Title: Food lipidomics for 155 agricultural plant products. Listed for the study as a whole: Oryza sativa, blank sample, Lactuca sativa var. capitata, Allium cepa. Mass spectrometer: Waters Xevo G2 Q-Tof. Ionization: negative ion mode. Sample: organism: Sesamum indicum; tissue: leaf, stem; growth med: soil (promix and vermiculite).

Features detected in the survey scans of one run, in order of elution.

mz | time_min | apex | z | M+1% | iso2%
1447.977 | 6.75 | 6.9e2 | - | - | -
869.685 | 6.75 | 3.0e2 | - | - | -
849.607 | 6.75 | 5.2e2 | - | - | -
848.609 | 6.75 | 3.3e2 | - | - | -
1469.948 | 6.75 | 2.0e2 | - | - | -
766.631 | 6.75 | 1.7e2 | - | - | -
1420.944 | 6.75 | 4.4e2 | - | - | -
622.503 | 6.76 | 2.9e2 | - | - | -
880.679 | 6.76 | 2.8e2 | - | - | -
1033.799 | 6.76 | 2.3e2 | 1 | 59 | -
123.055 | 6.76 | 2.1e2 | - | - | -
127.050 | 6.76 | 1.4e2 | - | - | -
160.843 | 6.76 | 1.3e2 | - | - | -
134.898 | 6.76 | 2.5e2 | - | - | -
801.698 | 6.77 | 4.9e2 | - | - | -
197.810 | 6.77 | 3.7e2 | - | - | -
695.473 | 6.77 | 2.5e2 | - | - | -
1444.952 | 6.77 | 1.7e2 | - | - | -
672.469 | 6.77 | 1.5e2 | - | - | -
109.040 | 6.77 | 6.9e2 | - | - | -
619.574 | 6.77 | 4.6e2 | - | - | -
898.686 | 6.77 | 2.4e2 | - | - | -
620.565 | 6.77 | 1.9e2 | - | - | -
868.678 | 6.78 | 5.8e2 | - | - | -
785.700 | 6.78 | 5.0e2 | - | - | -
940.720 | 6.78 | 2.4e2 | - | - | -
671.453 | 6.78 | 4.0e2 | - | - | -
479.482 | 6.78 | 3.2e2 | - | - | -
563.545 | 6.78 | 3.0e2 | - | - | -
113.001 | 6.78 | 2.0e2 | - | - | -
899.703 | 6.78 | 1.9e2 | - | - | -
135.046 | 6.78 | 1.2e2 | - | - | -
802.702 | 6.79 | 2.7e2 | - | - | -
869.671 | 6.79 | 2.7e2 | - | - | -
485.284 | 6.79 | 3.0e2 | - | - | -
1005.757 | 6.80 | 3.6e2 | - | - | -
324.713 | 6.80 | 3.3e2 | - | - | -
111.007 | 6.80 | 2.7e2 | - | - | -
1036.787 | 6.80 | 2.2e2 | - | - | -
124.050 | 6.80 | 2.1e2 | - | - | -
101.934 | 6.80 | 2.0e2 | - | - | -
671.468 | 6.82 | 6.1e2 | - | - | -
219.845 | 6.82 | 4.7e2 | - | - | -
719.489 | 6.82 | 4.1e2 | - | - | -
1035.762 | 6.82 | 1.7e2 | - | - | -
1443.941 | 6.82 | 1.5e2 | - | - | -
856.676 | 6.83 | 3.5e2 | - | - | -
106.043 | 6.84 | 4.6e2 | - | - | -
221.839 | 6.84 | 4.2e2 | - | - | -
913.728 | 6.84 | 3.6e2 | - | - | -
898.673 | 6.84 | 2.6e2 | - | - | -
785.690 | 6.85 | 3.7e2 | - | - | -
720.498 | 6.85 | 3.5e2 | - | - | -
146.965 | 6.85 | 2.3e2 | - | - | -
784.696 | 6.86 | 4.0e2 | - | - | -
738.694 | 6.86 | 3.2e2 | - | - | -
545.493 | 6.86 | 2.1e2 | - | - | -
134.896 | 6.87 | 3.7e2 | - | - | -
696.478 | 6.87 | 2.9e2 | - | - | -
144.880 | 6.87 | 4.5e2 | - | - | -
191.021 | 6.87 | 3.0e2 | - | - | -
134.034 | 6.87 | 1.8e2 | - | - | -
255.820 | 6.88 | 1.4e2 | - | - | -
137.036 | 6.88 | 1.3e2 | - | - | -
918.728 | 6.89 | 2.4e2 | - | - | -
1395.932 | 6.89 | 2.1e2 | - | - | -
1061.793 | 6.89 | 2.0e2 | - | - | -
319.234 | 6.89 | 1.9e2 | - | - | -
199.802 | 6.89 | 4.1e2 | - | - | -
1447.942 | 6.89 | 3.8e2 | - | - | -
480.491 | 6.89 | 3.4e2 | - | - | -
695.462 | 6.89 | 3.4e2 | - | - | -
299.204 | 6.90 | 4.7e2 | - | - | -
1423.957 | 6.90 | 1.7e2 | - | - | -
669.459 | 6.90 | 3.9e2 | - | - | -
1051.745 | 6.90 | 2.1e2 | - | - | -
101.930 | 6.90 | 1.3e2 | - | - | -
324.718 | 6.90 | 1.3e2 | - | - | -
1421.957 | 6.91 | 6.2e2 | - | - | -
695.467 | 6.91 | 4.0e2 | - | - | -
195.814 | 6.91 | 3.9e2 | - | - | -
916.710 | 6.91 | 1.5e2 | - | - | -
124.052 | 6.91 | 1.3e2 | - | - | -
109.043 | 6.92 | 7.1e2 | - | - | -
142.880 | 6.92 | 6.5e2 | - | - | -
1062.775 | 6.92 | 2.6e2 | - | - | -
622.510 | 6.92 | 1.6e2 | - | - | -
109.038 | 6.92 | 4.9e2 | - | - | -
937.544 | 6.92 | 1.8e2 | - | - | -
670.446 | 6.92 | 1.4e2 | - | - | -
938.532 | 6.93 | 1.9e2 | - | - | -
673.471 | 6.93 | 1.6e2 | - | - | -
162.844 | 6.93 | 1.2e2 | - | - | -
322.713 | 6.94 | 2.2e2 | - | - | -
146.878 | 6.94 | 1.9e2 | - | - | -
672.471 | 6.94 | 2.6e2 | - | - | -
116.926 | 6.94 | 1.2e2 | - | - | -
918.710 | 6.95 | 2.5e2 | 1 | 44 | -
952.515 | 6.95 | 1.2e2 | - | - | -
465.470 | 6.95 | 5.8e2 | - | - | -
1422.958 | 6.95 | 5.2e2 | - | - | -
697.474 | 6.95 | 4.0e2 | - | - | -
1447.953 | 6.95 | 7.1e2 | - | - | -
895.711 | 6.95 | 4.3e2 | - | - | -
224.901 | 6.95 | 1.6e2 | - | - | -
599.540 | 6.95 | 1.4e2 | - | - | -
892.691 | 6.95 | 1.4e2 | - | - | -
583.505 | 6.96 | 5.0e2 | - | - | -
584.520 | 6.96 | 3.2e2 | - | - | -
1445.930 | 6.96 | 2.6e2 | - | - | -
191.021 | 6.96 | 6.7e2 | - | - | -
1469.955 | 6.96 | 1.8e2 | - | - | -
123.059 | 6.97 | 1.9e2 | - | - | -
673.481 | 6.97 | 1.7e2 | - | - | -
109.035 | 6.97 | 5.6e2 | - | - | -
109.043 | 6.97 | 4.5e2 | - | - | -
697.486 | 6.97 | 2.3e2 | - | - | -
120.057 | 6.97 | 1.5e2 | - | - | -
116.929 | 6.97 | 1.4e2 | - | - | -
695.460 | 6.98 | 2.5e2 | - | - | -
645.551 | 6.98 | 1.6e2 | - | - | -
883.703 | 7.00 | 6.4e2 | - | - | -
142.884 | 7.00 | 3.4e2 | - | - | -
576.545 | 7.00 | 3.4e2 | - | - | -
111.005 | 7.00 | 3.1e2 | - | - | -
159.976 | 7.00 | 2.7e2 | - | - | -
693.445 | 7.00 | 2.6e2 | - | - | -
109.040 | 7.01 | 4.4e2 | - | - | -
144.884 | 7.01 | 2.6e2 | - | - | -
610.509 | 7.01 | 2.5e2 | - | - | -
101.932 | 7.01 | 1.9e2 | - | - | -
657.565 | 7.02 | 2.2e2 | - | - | -
669.450 | 7.04 | 2.4e2 | - | - | -
146.966 | 7.05 | 2.0e2 | - | - | -
733.503 | 7.06 | 5.8e2 | - | - | -
671.482 | 7.06 | 4.1e2 | - | - | -
299.196 | 7.06 | 3.9e2 | - | - | -
672.476 | 7.06 | 1.6e2 | - | - | -
156.982 | 7.06 | 1.2e2 | - | - | -
1148.062 | 7.07 | 3.3e2 | - | - | -
562.533 | 7.07 | 2.3e2 | - | - | -
697.473 | 7.07 | 1.9e2 | - | - | -
826.551 | 7.08 | 2.0e2 | - | - | -
124.049 | 7.08 | 1.7e2 | - | - | -
917.726 | 7.09 | 6.0e2 | - | - | -
734.510 | 7.09 | 4.5e2 | - | - | -
638.520 | 7.09 | 3.1e2 | - | - | -
322.714 | 7.09 | 2.6e2 | - | - | -
204.935 | 7.09 | 2.0e2 | - | - | -
195.811 | 7.11 | 6.8e2 | - | - | -
932.720 | 7.11 | 4.8e2 | - | - | -
144.878 | 7.11 | 3.4e2 | - | - | -
180.837 | 7.12 | 4.7e2 | - | - | -
906.704 | 7.12 | 3.7e2 | 1 | 75 | 78
696.461 | 7.12 | 1.7e2 | - | - | -
159.979 | 7.12 | 1.4e2 | - | - | -
127.049 | 7.12 | 1.2e2 | - | - | -
299.201 | 7.13 | 5.8e2 | 1 | 28 | -
136.050 | 7.13 | 2.8e2 | - | - | -
199.804 | 7.14 | 2.9e2 | - | - | -
322.718 | 7.14 | 2.9e2 | - | - | -
694.459 | 7.14 | 1.4e2 | - | - | -
221.843 | 7.15 | 3.2e2 | - | - | -
159.974 | 7.15 | 1.9e2 | - | - | -
101.932 | 7.16 | 3.7e2 | - | - | -
123.054 | 7.16 | 2.1e2 | - | - | -
905.690 | 7.16 | 2.1e2 | - | - | -
1398.941 | 7.16 | 2.0e2 | - | - | -
142.884 | 7.16 | 2.2e2 | - | - | -
562.524 | 7.17 | 4.5e2 | - | - | -
785.594 | 7.17 | 2.9e2 | - | - | -
324.706 | 7.17 | 2.7e2 | - | - | -
481.486 | 7.17 | 1.7e2 | - | - | -
111.010 | 7.17 | 1.5e2 | - | - | -
109.038 | 7.17 | 5.5e2 | - | - | -
144.882 | 7.17 | 5.1e2 | - | - | -
695.468 | 7.17 | 3.5e2 | - | - | -
669.464 | 7.17 | 2.7e2 | - | - | -
869.542 | 7.18 | 3.1e2 | - | - | -
197.808 | 7.18 | 6.9e2 | - | - | -
191.019 | 7.18 | 4.5e2 | - | - | -
693.431 | 7.18 | 3.8e2 | - | - | -
896.719 | 7.19 | 3.3e2 | - | - | -
1425.964 | 7.19 | 2.4e2 | - | - | -
219.842 | 7.19 | 2.4e2 | - | - | -
134.034 | 7.19 | 1.4e2 | - | - | -
1449.985 | 7.19 | 4.4e2 | - | - | -
199.807 | 7.19 | 3.0e2 | - | - | -
121.041 | 7.19 | 2.6e2 | - | - | -
1447.946 | 7.19 | 2.2e2 | - | - | -
299.199 | 7.20 | 4.9e2 | - | - | -
133.013 | 7.20 | 2.3e2 | - | - | -
946.035 | 7.20 | 2.1e2 | - | - | -
1448.969 | 7.20 | 2.1e2 | - | - | -
937.556 | 7.20 | 1.7e2 | - | - | -
631.529 | 7.21 | 4.0e2 | - | - | -
589.553 | 7.21 | 3.3e2 | - | - | -
1445.940 | 7.21 | 2.0e2 | - | - | -
671.467 | 7.21 | 6.1e2 | - | - | -
820.593 | 7.21 | 2.2e2 | - | - | -
